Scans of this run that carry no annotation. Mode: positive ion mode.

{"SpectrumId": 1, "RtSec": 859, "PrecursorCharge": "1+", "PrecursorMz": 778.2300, "ms2": [[761.4332,59],[759.8388,135],[745.0578,54],[743.8125,47],[743.0743,999],[742.4252,330],[741.6016,102],[726.9748,64],[717.5667,67],[693.1648,103],[682.2361,54],[521.0599,215],[504.9700,331],[504.0117,274],[502.9886,230],[447.0627,329],[446.0364,107],[445.0239,210],[431.0609,265],[430.0178,134],[429.0648,159],[372.9612,200],[372.0473,161],[371.0889,285],[357.0063,298],[356.0397,68],[355.0475,166],[342.8716,64],[340.9346,107],[300.0444,46],[299.0106,162],[297.0652,140],[282.9987,82],[282.0115,114],[280.9537,287],[267.0497,60]]}

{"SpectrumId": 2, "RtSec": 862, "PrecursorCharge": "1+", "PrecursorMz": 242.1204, "ms2": [[225.1410,341],[224.1479,999],[223.2350,127],[214.8584,64],[207.2221,69],[205.2387,89],[200.8526,148],[199.9987,100],[198.9311,74],[197.0609,65],[196.0458,93],[195.0973,46],[189.2173,40],[184.1580,176],[183.2039,200],[182.0215,571],[181.1848,48],[175.1723,69],[168.1747,89],[163.0499,77],[153.9350,80],[137.1505,82],[136.0799,42],[130.1568,56],[124.0880,82],[112.0267,46],[106.0619,40],[98.1374,41]]}

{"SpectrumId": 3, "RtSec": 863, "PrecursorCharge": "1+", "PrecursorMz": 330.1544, "ms2": [[313.1749,240],[312.1510,205],[311.1937,50],[272.1727,127],[270.2809,79],[269.3277,169],[268.3177,293],[258.1474,92],[256.2117,46],[245.0929,41],[231.2166,41],[207.0717,999],[187.0568,65],[186.0774,333],[145.0893,61],[124.0942,54]]}

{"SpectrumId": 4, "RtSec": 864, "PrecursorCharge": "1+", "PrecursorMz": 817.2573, "ms2": [[801.2045,88],[800.4991,445],[799.5867,999],[798.6761,517],[792.0189,69],[789.0190,90],[780.9293,66],[779.0190,63],[772.9901,67],[770.8185,107],[759.3231,184],[757.3638,143],[755.5245,62],[749.2044,85],[739.5765,65],[732.0281,196],[728.5098,63],[715.2830,69],[703.5835,123],[687.4210,143],[685.7208,149],[681.0805,166],[674.1117,74],[667.4546,73],[617.9105,76],[573.5384,74],[557.4767,66],[503.3164,78],[483.2966,91],[463.2318,71],[459.2848,111],[450.2852,102],[443.5336,70],[398.8491,72],[353.0794,109],[309.1629,78]]}

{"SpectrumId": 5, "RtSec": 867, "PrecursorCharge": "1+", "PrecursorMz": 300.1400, "ms2": [[284.0606,201],[283.1234,717],[282.2283,999],[281.2965,460],[266.2189,191],[265.2325,606],[260.0724,75],[258.0795,131],[257.3002,50],[255.2087,59],[254.1703,276],[252.2807,142],[246.8480,40],[240.1890,95],[230.2567,93],[222.0661,103],[212.9761,76],[211.8613,62],[199.0717,140],[164.1120,51],[152.0271,45],[138.1048,42],[109.0020,90],[108.0206,48]]}

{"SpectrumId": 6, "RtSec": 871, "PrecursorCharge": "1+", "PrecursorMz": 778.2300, "ms2": [[761.7048,59],[760.7866,88],[759.8481,69],[743.6785,90],[742.9990,999],[741.4582,50],[740.4731,58],[727.0623,53],[720.4781,80],[693.5340,52],[692.8307,56],[642.8449,41],[521.1075,64],[519.1755,58],[505.0866,333],[504.0878,187],[503.0922,127],[447.1341,184],[446.0977,94],[445.1831,130],[431.0005,176],[429.9858,83],[429.0671,211],[373.1633,222],[372.1111,122],[371.1326,121],[357.0375,180],[356.1568,45],[355.1600,117],[299.1187,52],[297.1480,51],[282.9556,69],[281.9392,60],[281.0807,160]]}

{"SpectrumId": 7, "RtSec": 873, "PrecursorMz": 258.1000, "ms2": [[241.2140,999],[240.1149,575],[230.1889,51],[222.9338,227],[217.0326,87],[216.2436,134],[215.2740,100],[208.2358,57],[199.8834,85],[199.1211,285],[197.9880,296],[190.0005,229],[186.0934,60],[185.0056,42],[184.0322,54],[182.0711,67],[126.0898,44],[122.0960,48]]}

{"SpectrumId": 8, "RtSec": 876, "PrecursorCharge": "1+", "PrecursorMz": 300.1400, "ms2": [[283.2296,999],[282.2397,931],[254.1902,160],[253.2466,112],[242.0598,95],[240.1808,359],[216.1614,62],[205.2424,87],[199.0866,74],[183.0723,46],[175.0031,80],[167.9125,108],[156.1742,150],[116.0778,156],[106.1190,145]]}

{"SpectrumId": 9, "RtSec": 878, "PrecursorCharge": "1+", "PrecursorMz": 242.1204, "ms2": [[225.0747,492],[224.1441,798],[218.9667,64],[215.1949,68],[211.8409,71],[207.2135,105],[206.1153,42],[200.8804,75],[200.1030,151],[199.1953,131],[197.7877,44],[182.9834,126],[182.1720,999],[171.1556,74],[170.1338,95],[164.8737,74],[154.1102,61],[150.1089,51],[135.1665,40],[130.0227,50],[128.0624,42],[113.1498,111],[80.9638,63]]}

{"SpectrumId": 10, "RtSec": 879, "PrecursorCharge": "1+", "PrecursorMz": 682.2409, "ms2": [[673.5332,295],[665.1764,245],[664.3934,239],[663.4695,133],[651.7466,124],[651.0159,49],[647.0452,948],[645.7479,116],[626.4033,167],[625.2897,78],[624.4332,121],[622.3135,93],[618.5147,60],[598.1769,84],[597.2854,182],[594.8459,44],[592.4103,95],[577.1251,200],[576.4783,84],[546.6607,41],[538.7711,73],[521.3748,43],[445.0351,434],[443.1383,83],[442.3177,56],[424.1677,95],[417.1487,45],[383.2162,42],[371.0573,848],[364.3454,41],[354.9793,999],[295.0170,463],[277.0495,501],[273.9232,64],[227.0483,58],[225.0538,166]]}

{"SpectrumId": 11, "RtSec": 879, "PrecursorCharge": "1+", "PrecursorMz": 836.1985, "ms2": [[734.7899,292],[692.1360,296],[666.9197,374],[659.5967,319],[657.8340,301],[602.6514,362],[460.5406,268],[457.3136,339],[424.9656,280],[420.9212,303],[400.9817,373],[357.1464,318],[355.0684,999],[353.3549,292],[281.0510,411],[149.0444,698]]}

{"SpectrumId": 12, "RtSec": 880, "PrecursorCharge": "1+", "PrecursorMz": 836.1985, "ms2": [[824.2064,49],[819.6884,189],[818.7751,335],[817.8119,114],[801.1619,999],[800.3684,202],[799.5122,62],[798.4061,86],[785.0443,140],[782.9442,44],[776.6476,72],[775.5565,48],[751.3887,140],[749.2458,76],[653.2214,85],[636.3184,48],[579.1476,399],[563.0529,458],[534.5231,49],[489.1674,42],[475.0042,104],[445.1924,55],[431.1907,93],[429.0638,106],[415.1727,69],[385.2743,41],[371.1133,86],[357.1186,66],[355.1025,247],[343.0155,42],[340.9930,44],[267.1025,49]]}

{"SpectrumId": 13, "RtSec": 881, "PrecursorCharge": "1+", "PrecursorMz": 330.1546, "ms2": [[330.1558,190],[322.1812,43],[313.1506,390],[312.3210,184],[295.2494,60],[285.2591,61],[272.1703,102],[271.0446,81],[270.0767,109],[268.3030,352],[267.1139,66],[255.1256,53],[254.1824,45],[253.0814,67],[245.0599,82],[225.0660,59],[207.0925,999],[197.2259,50],[195.0003,47],[186.0049,387],[145.0059,167],[124.0416,55]]}

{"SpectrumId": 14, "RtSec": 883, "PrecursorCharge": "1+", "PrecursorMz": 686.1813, "ms2": [[429.0884,78],[371.1004,43],[359.0277,95],[355.0697,999],[341.0178,114],[299.0613,180],[285.0096,220],[281.0511,266],[266.9989,109],[225.0428,87],[223.0637,227]]}

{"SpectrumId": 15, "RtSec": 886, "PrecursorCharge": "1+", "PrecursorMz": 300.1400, "ms2": [[285.1942,111],[284.1480,366],[283.2906,543],[282.3137,999],[259.1355,145],[252.8764,79],[245.1736,249],[241.1154,115],[240.3047,197],[215.0849,154],[213.0011,201],[211.0944,125],[207.2291,109],[197.9423,220],[194.2228,183],[161.9505,70],[158.8788,49],[158.1060,63],[136.0169,44],[112.0572,66],[101.9524,150],[100.0457,45]]}

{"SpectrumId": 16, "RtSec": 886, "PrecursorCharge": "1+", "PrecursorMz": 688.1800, "ms2": [[680.5986,54],[669.4398,82],[600.8744,46],[535.9161,49],[440.3759,51],[431.0831,89],[368.4447,55],[363.9309,57],[361.0230,116],[357.0672,999],[356.0699,484],[355.0698,784],[343.0149,130],[341.0147,78],[333.3569,64],[301.0599,84],[300.0594,78],[299.0608,246],[287.0062,160],[285.0097,251],[283.0474,173],[282.0499,94],[281.0503,224],[266.9994,88],[225.0454,163],[224.0629,70],[223.0633,252],[166.0530,55],[150.1142,45],[90.0531,46]]}

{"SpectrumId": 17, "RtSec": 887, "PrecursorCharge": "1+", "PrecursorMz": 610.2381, "ms2": [[592.3497,58],[534.4615,61],[471.8645,52],[443.8541,158],[431.2943,51],[415.0323,72],[400.9825,114],[355.4279,49],[355.0697,999],[328.8374,54],[311.2938,92],[299.0624,131],[285.0089,162],[281.0516,174],[277.7599,62],[277.7366,42],[249.0588,52],[239.0958,82],[223.0635,130],[221.0845,204],[197.0493,47],[150.8981,47],[149.0448,144]]}

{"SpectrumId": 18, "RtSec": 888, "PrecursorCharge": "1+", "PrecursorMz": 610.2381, "ms2": [[593.4366,66],[592.4675,67],[519.0106,999],[503.0063,107],[370.9527,262],[355.0373,270],[280.9774,54]]}

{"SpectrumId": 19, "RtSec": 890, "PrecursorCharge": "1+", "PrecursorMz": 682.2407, "ms2": [[665.5228,46],[664.5465,91],[663.5921,71],[648.3610,59],[647.2593,999],[646.4924,418],[626.3220,327],[625.5048,48],[624.4114,71],[577.2185,141],[576.5741,68],[570.3124,55],[445.0493,341],[428.9818,77],[371.1206,568],[355.0202,781],[295.0398,203],[277.0171,487],[267.0784,44],[224.9429,123],[206.9676,135]]}

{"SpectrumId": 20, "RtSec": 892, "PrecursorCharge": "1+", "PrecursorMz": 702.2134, "ms2": [[460.9478,101],[445.0867,90],[429.0880,161],[415.0374,102],[371.0659,50],[359.0278,349],[355.0695,999],[341.0173,503],[299.0620,185],[285.0090,293],[281.0504,349],[266.9976,113],[227.2000,108],[225.0413,123],[223.0636,312],[221.0848,67],[163.0607,57],[149.0445,142],[133.0858,135]]}

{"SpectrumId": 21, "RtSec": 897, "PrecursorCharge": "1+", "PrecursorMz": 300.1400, "ms2": [[283.2218,999],[282.1703,432],[268.2334,85],[263.9180,61],[254.0947,68],[244.1265,61],[242.2877,43],[241.0758,264],[237.2725,131],[225.0542,63],[211.1846,44],[170.1578,53],[128.0324,142],[124.0261,101],[105.9871,164],[96.0311,119]]}

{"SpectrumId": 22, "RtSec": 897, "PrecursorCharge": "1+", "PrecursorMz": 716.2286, "ms2": [[429.0882,176],[371.1000,58],[359.0283,338],[355.0696,999],[341.0174,420],[299.0618,170],[285.0095,198],[281.0510,245],[266.9987,110],[237.0793,649],[225.0427,90],[223.0637,133],[221.0842,49],[149.0448,91]]}

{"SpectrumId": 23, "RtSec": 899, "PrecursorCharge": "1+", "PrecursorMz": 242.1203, "ms2": [[225.0536,500],[224.1758,999],[218.9335,53],[214.0962,135],[212.1512,138],[209.9758,67],[206.2416,68],[205.1588,78],[200.8714,93],[200.2061,181],[198.0341,98],[196.1367,152],[195.0772,160],[186.0927,94],[183.0809,280],[182.1366,752],[181.1326,114],[179.0831,73],[160.1068,87],[152.0335,110],[148.8593,55],[113.1543,62],[111.9710,56],[99.0770,61],[98.1243,65],[81.0545,46],[69.0728,73]]}

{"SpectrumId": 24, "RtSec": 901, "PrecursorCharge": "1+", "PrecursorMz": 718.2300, "ms2": [[431.0867,193],[430.0898,80],[429.0889,111],[371.1015,53],[361.0260,314],[360.0292,189],[359.0285,315],[357.0674,999],[356.0703,506],[355.0700,869],[343.0154,405],[342.0184,234],[341.0172,429],[311.0984,43],[301.0591,130],[300.0618,92],[299.0614,213],[287.0067,189],[286.0101,117],[285.0094,259],[283.0485,173],[282.0519,113],[281.0509,275],[268.9961,71],[267.9993,50],[266.9990,121],[239.0759,291],[238.0799,227],[237.0793,887],[225.0441,131],[223.0639,241],[221.0844,73],[149.0447,185],[147.0659,42]]}

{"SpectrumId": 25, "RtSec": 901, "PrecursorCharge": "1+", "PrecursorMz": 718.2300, "ms2": [[683.0515,599],[669.0989,617],[668.4644,264],[652.8419,148],[521.0124,82],[447.0199,383],[446.0304,150],[444.9758,180],[430.9938,999],[430.0289,382],[429.0074,488],[373.0053,198],[372.0276,93],[370.9814,145],[356.9817,155],[355.9879,96],[354.9990,165],[298.9664,43],[296.9572,62],[282.9656,41],[280.9487,46]]}

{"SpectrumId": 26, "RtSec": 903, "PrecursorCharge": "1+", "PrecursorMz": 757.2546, "ms2": [[739.5561,630],[738.8210,651],[732.1625,165],[723.4380,176],[722.4033,524],[721.4415,374],[716.5635,195],[713.7292,257],[710.4321,182],[699.3655,808],[698.2871,161],[697.4803,294],[696.7456,279],[693.7737,181],[683.4902,254],[672.2517,999],[663.3768,158],[641.0356,166],[636.4502,228],[626.1969,197],[621.8804,337],[599.2473,463],[592.3184,181],[579.4846,310],[572.5049,197],[571.4997,258],[553.3734,174],[530.5124,253],[527.5359,204],[475.4473,147],[429.0368,184],[414.1835,147],[399.1772,157],[384.3880,243],[319.1744,181],[307.1531,224]]}

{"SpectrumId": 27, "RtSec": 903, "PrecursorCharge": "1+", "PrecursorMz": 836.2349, "ms2": [[801.1591,63],[800.2619,66],[799.2075,139],[577.0715,149],[503.1434,360],[445.1296,140],[429.0555,369],[370.9968,151],[355.0657,999],[341.0087,129],[299.0325,48],[281.0529,194],[267.0975,55]]}

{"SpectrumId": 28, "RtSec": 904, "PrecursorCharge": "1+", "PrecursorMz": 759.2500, "ms2": [[741.6177,999],[740.6326,850],[727.0432,208],[724.1090,311],[723.3507,506],[722.3906,580],[716.5293,251],[714.6649,195],[712.7802,266],[706.3571,198],[700.9080,212],[699.8946,287],[699.2867,523],[697.5922,467],[686.6772,275],[683.1426,274],[679.1950,187],[675.2358,189],[674.3624,216],[627.1801,235],[623.2656,204],[615.2434,383],[604.4979,214],[601.1085,359],[504.0359,647],[503.1080,627],[463.0359,287],[411.2242,497],[383.1095,200],[351.2175,211],[324.9495,238],[296.1206,192],[289.0272,557],[281.0455,432],[229.0646,429],[184.0246,698]]}

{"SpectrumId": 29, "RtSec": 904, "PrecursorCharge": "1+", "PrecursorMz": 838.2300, "ms2": [[819.7429,77],[803.1190,163],[802.2251,86],[801.2110,360],[800.0289,66],[793.5312,78],[791.6771,60],[704.1823,52],[597.5312,51],[579.1990,140],[578.3398,134],[577.1476,145],[505.0612,408],[504.2197,245],[503.2178,242],[447.1334,114],[446.1534,65],[445.3713,59],[431.1981,333],[430.1634,267],[429.1144,303],[373.1938,164],[372.0728,94],[371.0521,134],[357.0917,860],[356.0590,568],[355.0737,999],[343.1321,57],[341.9788,57],[341.0911,130],[298.8673,134],[283.0847,82],[282.2222,265],[281.1175,266],[269.1573,96],[267.1061,119]]}

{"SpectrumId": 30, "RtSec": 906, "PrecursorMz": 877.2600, "ms2": [[860.5223,546],[859.5843,999],[858.7047,632],[843.2661,120],[842.1294,325],[837.8774,113],[833.4967,110],[830.4357,143],[817.6265,410],[816.4649,348],[792.5217,292],[779.3291,118],[755.7727,191],[753.6910,90],[752.6677,152],[737.4294,144],[717.8384,173],[707.7172,143],[688.3907,134],[675.1575,143],[671.2543,94],[660.0504,127],[649.3367,107],[644.6011,82],[636.8983,77],[634.9455,85],[634.2913,93],[623.2483,81],[587.7521,199],[585.0188,233],[577.5638,269],[570.4418,134],[477.1027,166],[317.2754,138],[313.2338,162],[283.1422,75]]}

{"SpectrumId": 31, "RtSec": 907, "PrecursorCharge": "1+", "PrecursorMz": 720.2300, "ms2": [[703.5956,46],[702.5464,79],[685.0453,821],[684.1998,118],[671.1483,999],[670.3528,179],[669.4212,118],[660.0919,64],[655.1841,131],[584.4017,42],[523.1360,43],[449.1211,198],[448.1732,120],[447.1718,213],[446.4063,156],[445.0084,70],[432.9825,874],[432.0129,599],[431.0284,842],[430.0476,359],[428.9365,143],[375.0922,94],[374.0835,100],[373.0887,474],[372.0103,92],[371.0756,86],[357.0756,313],[356.0050,56],[355.1792,61],[344.9581,48],[342.9242,82],[300.2445,48],[299.0002,73],[282.8372,87]]}

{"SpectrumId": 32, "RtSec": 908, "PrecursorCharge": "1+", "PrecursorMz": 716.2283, "ms2": [[429.0883,170],[371.1004,59],[359.0281,351],[355.0697,999],[341.0174,442],[299.0617,171],[285.0097,239],[281.0508,226],[266.9995,97],[237.0793,652],[225.0428,84],[223.0634,148],[149.0447,110]]}

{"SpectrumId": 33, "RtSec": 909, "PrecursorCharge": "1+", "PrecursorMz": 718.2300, "ms2": [[683.0616,591],[668.9470,927],[653.1337,67],[521.0884,70],[520.2215,45],[447.0745,300],[446.0704,89],[445.1661,144],[431.0735,999],[430.0716,361],[429.0670,493],[373.1461,140],[372.0291,69],[371.1163,118],[357.0142,199],[356.0027,72],[354.9664,98],[299.0636,43],[281.0214,44]]}

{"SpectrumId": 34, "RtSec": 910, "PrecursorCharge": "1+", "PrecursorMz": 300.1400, "ms2": [[291.7611,123],[283.2053,999],[282.1760,640],[272.1725,60],[268.0355,42],[265.1817,249],[264.1187,117],[258.9860,45],[257.9156,48],[255.2372,58],[240.0241,185],[236.2441,45],[232.2669,97],[223.2473,66],[218.2634,56],[200.1274,48],[186.1915,61],[174.1395,57],[170.0445,74],[169.1944,48],[167.9863,187],[163.9953,52],[127.0866,86]]}

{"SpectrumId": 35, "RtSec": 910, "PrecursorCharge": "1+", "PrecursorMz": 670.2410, "ms2": [[624.4281,313],[555.3856,303],[547.7689,73],[359.0294,110],[357.1482,132],[355.0703,999],[308.1142,84],[299.0648,117],[285.0093,195],[283.2628,227],[281.0514,129],[276.0403,82],[264.1871,103],[225.0421,110],[223.0619,110],[209.8383,81],[149.0444,102],[121.9211,90],[106.0868,76]]}

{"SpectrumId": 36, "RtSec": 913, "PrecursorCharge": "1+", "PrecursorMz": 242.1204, "ms2": [[225.1394,499],[224.2805,999],[200.8998,112],[200.1200,220],[199.0662,56],[198.0657,78],[197.1592,117],[196.1803,299],[186.1760,43],[185.1653,58],[184.2117,106],[183.0317,350],[181.9832,968],[181.0914,186],[176.9836,272],[169.0651,235],[165.9976,81],[142.0583,248],[136.9576,48],[136.0924,71],[133.0720,64],[130.0317,51],[127.0883,90],[125.1034,75],[122.9762,48],[121.0903,76],[111.9741,49],[110.1058,150],[106.0693,72],[81.0867,100]]}

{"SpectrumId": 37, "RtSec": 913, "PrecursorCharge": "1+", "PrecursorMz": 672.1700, "ms2": [[460.9508,127],[415.0368,121],[359.0278,147],[355.0696,999],[344.9761,94],[341.0186,209],[326.9647,71],[299.0613,469],[297.0825,56],[285.0095,237],[281.0509,602],[266.9990,100],[225.0427,191],[223.0636,576],[221.0841,72],[207.0317,57],[149.0447,141]]}

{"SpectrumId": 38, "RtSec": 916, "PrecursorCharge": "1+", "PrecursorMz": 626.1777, "ms2": [[615.0795,99],[557.4134,108],[545.2837,129],[537.9677,128],[487.6580,123],[482.0039,128],[478.5236,102],[371.1612,582],[369.0862,812],[355.0721,542],[328.8330,252],[317.6732,104],[299.0616,651],[295.0659,243],[285.0029,114],[283.2624,323],[281.2872,100],[281.0505,870],[258.1071,96],[225.0427,288],[223.0637,999],[146.8924,133],[118.9760,106]]}

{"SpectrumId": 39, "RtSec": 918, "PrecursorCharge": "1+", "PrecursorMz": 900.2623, "ms2": [[882.7032,296],[881.9376,237],[874.2971,102],[863.8104,120],[843.0250,72],[842.3591,56],[841.5407,85],[839.7714,70],[815.0521,196],[786.7481,63],[782.6128,71],[766.6125,71],[746.6772,79],[692.5279,62],[678.1203,78],[564.9901,943],[519.1041,135],[502.9885,119],[491.1098,999],[490.1323,82],[477.0201,61],[445.0773,96],[429.0881,152],[416.9181,979],[415.0732,156],[371.1108,317],[358.9783,197],[354.9231,215],[343.0166,596],[340.8957,338],[326.8730,76],[297.0407,55],[284.9937,122],[282.9162,159],[280.9689,52],[268.9413,92]]}

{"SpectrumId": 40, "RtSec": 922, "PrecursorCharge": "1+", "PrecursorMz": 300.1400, "ms2": [[283.2777,999],[272.1912,113],[268.1307,53],[265.0926,286],[264.3088,69],[258.1892,206],[244.0013,126],[242.0445,141],[240.1405,196],[237.0960,112],[225.9679,112],[221.9458,50],[214.1627,164],[195.0277,49],[168.2022,153],[160.1759,48],[133.9265,47],[127.9317,119],[127.0030,73],[123.9850,122],[115.0577,91],[103.0189,59],[101.0200,89]]}

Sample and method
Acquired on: LTQ Velos ETD
Study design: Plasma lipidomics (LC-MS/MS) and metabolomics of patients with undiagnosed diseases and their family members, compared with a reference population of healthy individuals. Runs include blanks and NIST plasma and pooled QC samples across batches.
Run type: blank
Method: LC-MS/MS lipidomics, positive mode
Dataset: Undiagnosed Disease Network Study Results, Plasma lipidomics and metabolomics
